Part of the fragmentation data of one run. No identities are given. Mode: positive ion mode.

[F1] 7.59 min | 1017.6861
Product m/z | norm. int. %
522.357 | 5
496.341 | 23
478.330 | 4
184.074 | 100
125.000 | 3
104.107 | 15

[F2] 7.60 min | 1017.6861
Product m/z | norm. int. %
679.449 | 7
625.416 | 34
536.337 | 6
522.332 | 100
510.360 | 8
504.329 | 13
496.338 | 99
478.319 | 18

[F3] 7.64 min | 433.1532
Product m/z | norm. int. %
415.301 | 4
377.072 | 100
335.170 | 64
321.010 | 27
279.121 | 30
271.173 | 9
245.014 | 11
223.008 | 9
215.110 | 12

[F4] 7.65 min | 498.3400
Product m/z | norm. int. %
498.346 | 31
480.336 | 11
186.078 | 28
185.077 | 40
184.074 | 100
105.110 | 15
104.107 | 45

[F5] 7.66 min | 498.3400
Product m/z | norm. int. %
480.270 | 100
479.273 | 71
478.348 | 5
185.988 | 8
184.984 | 14
183.993 | 34
105.027 | 4
104.018 | 9

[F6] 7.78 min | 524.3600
Product m/z | norm. int. %
506.296 | 100
505.291 | 39
504.336 | 4
185.989 | 5
184.971 | 11
184.002 | 27

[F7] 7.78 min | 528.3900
Product m/z | norm. int. %
528.394 | 46
510.383 | 11
184.074 | 100
104.107 | 45

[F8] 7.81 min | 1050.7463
Product m/z | norm. int. %
529.400 | 59
522.356 | 58
511.389 | 9
504.346 | 10
258.111 | 3
184.074 | 100
125.000 | 3
104.107 | 59

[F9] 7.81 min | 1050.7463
Product m/z | norm. int. %
632.550 | 26
625.392 | 26
543.354 | 7
536.330 | 7
529.363 | 100
528.606 | 6
522.316 | 99
511.359 | 19
504.390 | 16

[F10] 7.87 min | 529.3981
Product m/z | norm. int. %
512.393 | 10
185.077 | 21
184.074 | 100
105.110 | 8
104.107 | 39

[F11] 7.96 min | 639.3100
Product m/z | norm. int. %
639.312 | 17
583.249 | 100
582.247 | 24
527.187 | 28
526.185 | 14
395.091 | 7
394.090 | 8
393.086 | 4

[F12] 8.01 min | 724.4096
Product m/z | norm. int. %
707.620 | 16
706.560 | 39
705.570 | 14
690.487 | 27
678.076 | 9
675.532 | 15
667.819 | 11
663.408 | 8
647.282 | 6
646.430 | 8
638.388 | 100
637.516 | 51
621.436 | 15
600.786 | 7
585.862 | 22
544.341 | 8
539.289 | 9
534.229 | 19
519.304 | 8
510.528 | 8
482.334 | 9
465.723 | 12

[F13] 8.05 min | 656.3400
Product m/z | norm. int. %
639.309 | 90
583.246 | 95
473.325 | 100
409.962 | 52
329.209 | 60
266.720 | 57
194.814 | 52
175.844 | 53
167.134 | 48
140.063 | 52
137.117 | 56
108.927 | 55

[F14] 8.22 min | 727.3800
Product m/z | norm. int. %
727.386 | 25
670.334 | 15
669.332 | 100
614.273 | 5
613.269 | 43
557.209 | 4
369.182 | 11
184.074 | 4

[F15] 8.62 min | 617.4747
Product m/z | norm. int. %
617.471 | 100
600.395 | 3
599.438 | 11
532.228 | 5
339.234 | 69
337.223 | 46
335.225 | 3
319.325 | 2

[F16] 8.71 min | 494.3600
Product m/z | norm. int. %
485.549 | 5
477.366 | 23
476.272 | 100
475.340 | 16
462.284 | 5
458.522 | 11
449.492 | 7
439.112 | 6
435.213 | 10
434.284 | 9
433.323 | 5
432.299 | 4
353.341 | 11
325.192 | 11
309.246 | 11
295.184 | 16
277.172 | 15
240.003 | 96
184.052 | 27
180.910 | 64
124.910 | 17
104.009 | 81

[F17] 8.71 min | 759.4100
Product m/z | norm. int. %
701.356 | 16
661.438 | 9
639.454 | 5
401.209 | 42
284.267 | 11
283.263 | 28
281.052 | 4
245.094 | 5
185.078 | 6
184.073 | 100
164.921 | 7
133.086 | 5

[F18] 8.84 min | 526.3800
Product m/z | norm. int. %
526.381 | 5
508.366 | 4
186.078 | 28
185.077 | 38
184.074 | 100
104.107 | 6

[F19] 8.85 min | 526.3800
Product m/z | norm. int. %
509.308 | 7
508.299 | 100
507.335 | 16
506.316 | 4
185.995 | 24
184.995 | 36
184.003 | 83

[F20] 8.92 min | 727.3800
Product m/z | norm. int. %
710.540 | 30
709.419 | 100
708.200 | 18
705.444 | 14
695.588 | 16
669.336 | 77
668.272 | 12
667.332 | 56
666.337 | 17
664.266 | 15
658.655 | 15
643.247 | 15
642.322 | 16
641.627 | 20
640.786 | 11
629.303 | 35
627.236 | 20
623.050 | 15
597.527 | 24
523.042 | 12
521.435 | 14
372.164 | 16

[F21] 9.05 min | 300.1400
Product m/z | norm. int. %
283.321 | 100
272.237 | 15
259.031 | 3
258.252 | 6
245.169 | 18
242.201 | 3
240.193 | 4
99.132 | 7

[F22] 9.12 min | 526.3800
Product m/z | norm. int. %
526.378 | 26
508.367 | 11
186.078 | 23
185.077 | 35
184.074 | 100
105.110 | 12
104.107 | 39

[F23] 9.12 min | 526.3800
Product m/z | norm. int. %
508.294 | 100
507.343 | 98
506.568 | 6
186.029 | 5
185.018 | 14
184.024 | 37

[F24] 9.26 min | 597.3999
Product m/z | norm. int. %
219.174 | 100

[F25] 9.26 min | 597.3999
Product m/z | norm. int. %
580.302 | 11
579.441 | 12
524.305 | 3
219.136 | 100

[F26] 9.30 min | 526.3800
Product m/z | norm. int. %
508.302 | 100
507.358 | 19
506.325 | 4
185.993 | 5
184.960 | 8
183.963 | 19

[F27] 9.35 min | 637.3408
Product m/z | norm. int. %
637.342 | 100
581.283 | 97
525.221 | 23
353.188 | 95
297.126 | 11
241.063 | 7
165.031 | 13

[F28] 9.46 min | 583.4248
Product m/z | norm. int. %
520.272 | 28
477.229 | 92
464.242 | 4
459.219 | 100
284.266 | 9
283.263 | 7

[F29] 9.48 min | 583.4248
Product m/z | norm. int. %
566.330 | 5
565.267 | 16
522.121 | 14
521.129 | 4
520.192 | 100
477.091 | 4

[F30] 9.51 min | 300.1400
Product m/z | norm. int. %
283.919 | 7
283.319 | 83
282.271 | 100
276.914 | 5
264.255 | 20
259.024 | 21
253.940 | 6
247.135 | 8
244.135 | 7
240.262 | 11
226.267 | 6
224.237 | 4
212.173 | 8
203.206 | 5
202.010 | 4
200.191 | 5
174.164 | 8
171.192 | 8
166.895 | 5
155.096 | 7
153.973 | 4
122.090 | 19

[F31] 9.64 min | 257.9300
Product m/z | norm. int. %
241.229 | 100
239.259 | 95
230.185 | 17
216.221 | 24
215.120 | 31
213.213 | 24
204.167 | 31
202.145 | 15
198.063 | 76
197.084 | 48
183.206 | 14
177.063 | 18
173.145 | 24
168.097 | 13
167.205 | 19
156.979 | 19
121.094 | 29
117.039 | 17
104.106 | 41
85.034 | 19
83.089 | 19
71.037 | 15

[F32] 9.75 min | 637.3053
Product m/z | norm. int. %
637.296 | 84
619.512 | 3
581.229 | 100
525.136 | 12
469.158 | 8
449.148 | 3
413.033 | 4
393.064 | 27
336.958 | 8

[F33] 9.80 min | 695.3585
Product m/z | norm. int. %
678.551 | 35
677.363 | 100
676.627 | 21
659.682 | 24
651.434 | 19
637.228 | 85
636.139 | 19
635.344 | 54
634.667 | 33
632.138 | 25
619.475 | 19
613.166 | 28
611.101 | 16
610.041 | 33
593.050 | 20
569.768 | 16
559.110 | 33
529.254 | 14
510.664 | 15
458.860 | 17
401.418 | 20
355.124 | 15

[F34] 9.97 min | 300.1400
Product m/z | norm. int. %
283.200 | 100
282.122 | 50
273.261 | 11
264.257 | 6
259.171 | 12
258.229 | 8
255.238 | 8
254.146 | 36
245.195 | 8
242.103 | 10
240.913 | 12
240.054 | 37
237.232 | 26
226.198 | 17
214.964 | 27
178.115 | 9
168.002 | 11
166.215 | 7
164.955 | 35
136.149 | 8
111.105 | 20
109.933 | 7

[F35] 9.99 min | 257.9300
Product m/z | norm. int. %
241.163 | 95
240.253 | 100
239.134 | 51
230.212 | 33
226.214 | 13
223.154 | 17
222.280 | 12
221.094 | 19
217.136 | 13
215.978 | 30
215.090 | 13
211.088 | 20
202.130 | 19
197.238 | 32
172.106 | 13
171.191 | 28
161.124 | 41
149.041 | 16
148.177 | 15
103.986 | 26
102.087 | 13
85.104 | 12

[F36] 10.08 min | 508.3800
Product m/z | norm. int. %
499.543 | 9
491.294 | 31
490.449 | 100
489.476 | 27
476.268 | 8
462.508 | 10
452.316 | 11
450.182 | 30
449.324 | 39
448.226 | 21
444.965 | 9
434.405 | 11
423.081 | 9
418.368 | 16
395.278 | 9
371.296 | 9
283.154 | 37
241.292 | 7
240.143 | 56
184.060 | 32
181.064 | 35
104.144 | 15

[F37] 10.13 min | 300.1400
Product m/z | norm. int. %
283.259 | 100
282.152 | 45
268.265 | 8
265.293 | 13
258.136 | 31
255.226 | 5
242.246 | 7
241.202 | 3
237.084 | 5
198.111 | 3
168.109 | 8
166.083 | 4
158.973 | 13
116.097 | 6
108.049 | 7
99.032 | 3

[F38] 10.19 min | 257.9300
Product m/z | norm. int. %
241.178 | 100
240.206 | 91
229.202 | 7
225.096 | 4
223.214 | 14
221.176 | 8
205.263 | 4
198.062 | 12
197.240 | 4
183.067 | 9
173.140 | 7
167.058 | 5
162.181 | 3
160.195 | 6
155.075 | 5
147.111 | 7
141.150 | 5
138.176 | 7
134.116 | 5
128.946 | 3
85.057 | 5
84.084 | 6

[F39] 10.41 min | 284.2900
Product m/z | norm. int. %
267.328 | 85
266.207 | 100
256.301 | 14
255.149 | 11
242.259 | 17
239.295 | 14
224.181 | 38
221.028 | 16
219.962 | 13
214.271 | 6
211.250 | 7
206.171 | 6
200.100 | 25
195.085 | 16
190.239 | 7
180.207 | 7
165.137 | 13
157.097 | 7
152.022 | 7
136.022 | 12
134.171 | 13
107.958 | 7

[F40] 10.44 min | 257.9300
Product m/z | norm. int. %
241.118 | 100
240.108 | 56
239.288 | 12
229.260 | 7
228.105 | 8
217.007 | 10
216.270 | 11
214.905 | 7
199.091 | 9
198.030 | 34
197.039 | 34
196.105 | 7
191.124 | 7
186.044 | 12
180.970 | 7
177.978 | 8
177.104 | 11
167.186 | 6
159.062 | 8
152.046 | 9
129.957 | 8
95.034 | 6

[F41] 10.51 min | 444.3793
Product m/z | norm. int. %
429.091 | 26
427.314 | 100
426.349 | 73
409.385 | 11
387.159 | 12
385.758 | 64
384.338 | 19
372.237 | 12
362.250 | 12
360.086 | 10
359.172 | 62
357.244 | 11
354.407 | 10
353.124 | 10
334.189 | 14
332.885 | 12
325.384 | 11
313.211 | 10
312.285 | 14
310.345 | 20
301.246 | 16
221.932 | 12

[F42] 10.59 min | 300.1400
Product m/z | norm. int. %
283.230 | 100
282.259 | 43
265.256 | 6
257.136 | 18
255.177 | 9
254.291 | 10
244.925 | 11
240.130 | 7
226.255 | 3
222.122 | 11
210.262 | 8
208.225 | 12
187.090 | 3
173.208 | 12
167.896 | 5
165.096 | 6
159.080 | 3
137.124 | 5
122.843 | 10

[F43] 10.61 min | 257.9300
Product m/z | norm. int. %
241.136 | 100
240.210 | 81
239.123 | 27
234.021 | 8
230.206 | 7
223.145 | 8
222.241 | 17
216.094 | 7
212.126 | 12
200.114 | 17
198.088 | 23
197.087 | 8
187.135 | 6
184.101 | 5
174.983 | 11
166.110 | 11
145.142 | 10
129.094 | 6
124.165 | 7
121.116 | 6
117.078 | 9
111.090 | 5

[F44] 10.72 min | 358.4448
Product m/z | norm. int. %
341.296 | 61
340.297 | 73
330.289 | 14
323.106 | 41
317.191 | 30
312.265 | 14
301.286 | 14
297.807 | 16
297.030 | 100
283.945 | 21
280.201 | 14
274.975 | 16
272.181 | 12
266.198 | 17
265.228 | 50
264.041 | 13
248.264 | 18
223.246 | 13
198.015 | 14
183.086 | 21
161.935 | 12
149.977 | 12

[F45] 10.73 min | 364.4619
Product m/z | norm. int. %
356.361 | 18
355.437 | 19
347.266 | 80
346.360 | 100
337.035 | 12
329.231 | 9
322.969 | 15
320.328 | 46
305.254 | 19
302.221 | 15
293.343 | 5
285.024 | 11
283.333 | 6
277.246 | 14
268.299 | 6
252.187 | 6
249.114 | 6
224.259 | 8
203.116 | 18
179.141 | 5
150.137 | 13
145.192 | 6

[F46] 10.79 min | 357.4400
Product m/z | norm. int. %
357.440 | 100
357.350 | 1
357.307 | 1
357.148 | 19
356.434 | 11
356.349 | 1

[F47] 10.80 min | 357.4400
Product m/z | norm. int. %
343.314 | 8
340.309 | 9
339.249 | 100
334.931 | 8
329.301 | 14
325.294 | 20
313.346 | 7
311.330 | 31
309.269 | 10
301.258 | 12
299.344 | 12
297.256 | 9
269.132 | 15
265.249 | 63
239.279 | 11
208.892 | 20
198.860 | 7
196.986 | 10
192.086 | 8
191.118 | 8
137.138 | 23
132.899 | 10

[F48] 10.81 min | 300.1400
Product m/z | norm. int. %
283.334 | 100
282.333 | 40
258.929 | 92
258.271 | 13
255.030 | 41
254.321 | 79
252.194 | 14
245.177 | 8
241.274 | 37
240.199 | 20
234.007 | 88
227.022 | 62
197.107 | 9
168.003 | 6
167.203 | 30
152.188 | 17
137.077 | 9
126.048 | 23
114.096 | 11
98.126 | 40
97.032 | 20
84.114 | 15

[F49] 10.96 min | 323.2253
Product m/z | norm. int. %
306.220 | 10
305.135 | 100
295.270 | 5
291.129 | 12
287.254 | 19
281.083 | 12
279.155 | 5
277.217 | 9
267.076 | 5
265.202 | 12
263.239 | 22
262.304 | 20
248.935 | 18
245.209 | 7
235.071 | 14
221.269 | 5
209.024 | 21
195.101 | 8
179.105 | 5
149.110 | 5
137.117 | 7
123.103 | 6

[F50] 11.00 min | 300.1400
Product m/z | norm. int. %
283.204 | 100
282.284 | 28
268.098 | 12
265.212 | 9
259.050 | 19
255.237 | 4
252.213 | 8
247.186 | 22
224.227 | 18
197.111 | 5
184.203 | 13
161.155 | 12
157.074 | 4
140.090 | 3
127.105 | 12
125.106 | 4

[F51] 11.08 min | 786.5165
Product m/z | norm. int. %
769.329 | 53
768.291 | 44
750.566 | 16
729.428 | 35
728.531 | 15
727.370 | 19
726.422 | 17
723.108 | 14
705.316 | 100
702.250 | 40
701.188 | 59
688.261 | 11
681.888 | 12
665.215 | 12
629.262 | 12
568.203 | 16
520.160 | 13
501.455 | 13
492.244 | 11
481.220 | 24
350.168 | 19
183.989 | 47

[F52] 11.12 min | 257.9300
Product m/z | norm. int. %
241.197 | 86
240.143 | 100
239.294 | 65
226.061 | 26
225.072 | 14
223.117 | 10
214.946 | 14
212.165 | 12
211.184 | 24
199.189 | 26
197.916 | 24
193.992 | 16
176.088 | 11
172.969 | 9
172.175 | 11
163.145 | 36
161.068 | 18
153.087 | 14
118.091 | 9
117.069 | 18
104.111 | 13
85.096 | 22

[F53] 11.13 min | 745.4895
Product m/z | norm. int. %
713.857 | 15
685.283 | 25
625.407 | 24
575.386 | 24
516.315 | 60
428.688 | 19
383.096 | 18
302.258 | 17
219.175 | 100
216.756 | 15
184.074 | 93
164.920 | 40
145.994 | 13
104.107 | 37

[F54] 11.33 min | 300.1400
Product m/z | norm. int. %
283.197 | 100
282.250 | 89
281.282 | 9
272.262 | 13
264.224 | 5
253.064 | 7
246.197 | 7
241.118 | 4
240.243 | 5
218.938 | 11
215.098 | 6
210.883 | 13
209.784 | 8
200.112 | 4
188.126 | 18
170.175 | 17
153.013 | 20
140.157 | 3
138.096 | 9
125.089 | 7
111.111 | 7

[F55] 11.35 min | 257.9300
Product m/z | norm. int. %
243.963 | 10
241.260 | 100
239.228 | 60
229.971 | 15
229.180 | 14
226.140 | 16
217.007 | 11
216.211 | 13
213.178 | 27
200.784 | 7
199.176 | 6
183.024 | 11
179.910 | 6
171.084 | 33
164.103 | 6
152.896 | 7
152.140 | 8
151.059 | 8
135.070 | 15
130.012 | 6
105.020 | 8
98.108 | 5

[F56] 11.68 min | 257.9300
Product m/z | norm. int. %
241.198 | 59
240.278 | 100
239.159 | 19
229.095 | 7
223.171 | 6
215.180 | 17
210.193 | 10
204.256 | 7
201.209 | 11
198.061 | 5
197.105 | 7
185.954 | 8
185.055 | 9
183.158 | 7
176.160 | 8
173.135 | 6
158.030 | 5
153.149 | 8
140.067 | 9
130.067 | 5
128.069 | 8
109.123 | 6

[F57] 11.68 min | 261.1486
Product m/z | norm. int. %
243.212 | 100
235.067 | 54
226.997 | 32
205.907 | 35

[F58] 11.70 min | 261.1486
Product m/z | norm. int. %
244.149 | 12
243.205 | 100
229.158 | 19
220.119 | 8
219.235 | 27
217.206 | 10
215.265 | 18
201.187 | 26
190.944 | 5
189.143 | 4
185.192 | 3
184.063 | 5
180.997 | 18
175.136 | 7
163.133 | 22
149.191 | 15
138.035 | 22
135.006 | 7

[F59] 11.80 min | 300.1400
Product m/z | norm. int. %
106.065 | 100

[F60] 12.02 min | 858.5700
Product m/z | norm. int. %
849.173 | 12
841.665 | 13
840.603 | 76
839.645 | 15
822.809 | 14
814.478 | 18
802.286 | 81
798.411 | 20
773.440 | 100
761.304 | 29
760.344 | 15
758.545 | 11
756.376 | 10
738.352 | 10
730.582 | 12
688.218 | 9
648.849 | 9
599.331 | 10
550.291 | 13
545.940 | 12
522.344 | 10
507.179 | 10

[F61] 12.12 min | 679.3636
Product m/z | norm. int. %
662.468 | 97
661.307 | 100
659.818 | 12
643.450 | 8
623.350 | 15
621.392 | 31
619.472 | 21
618.529 | 6
616.015 | 14
605.515 | 10
595.188 | 6
593.954 | 20
581.455 | 7
574.723 | 8
563.546 | 7
544.180 | 7
543.104 | 5
397.098 | 6
369.187 | 15
337.175 | 7
309.209 | 7
291.300 | 11

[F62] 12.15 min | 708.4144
Product m/z | norm. int. %
690.645 | 6
623.548 | 6
622.325 | 13
621.294 | 100
565.269 | 5

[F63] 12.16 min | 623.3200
Product m/z | norm. int. %
623.318 | 100
566.252 | 3
510.190 | 3
435.161 | 11
434.158 | 68
433.155 | 44
378.096 | 7
377.092 | 7
321.029 | 3
296.114 | 3
295.110 | 3
244.998 | 8
239.047 | 3
189.164 | 3
148.121 | 4
147.117 | 8

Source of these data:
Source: Homo sapiens
Instrument: LTQ Velos ETD
Sample: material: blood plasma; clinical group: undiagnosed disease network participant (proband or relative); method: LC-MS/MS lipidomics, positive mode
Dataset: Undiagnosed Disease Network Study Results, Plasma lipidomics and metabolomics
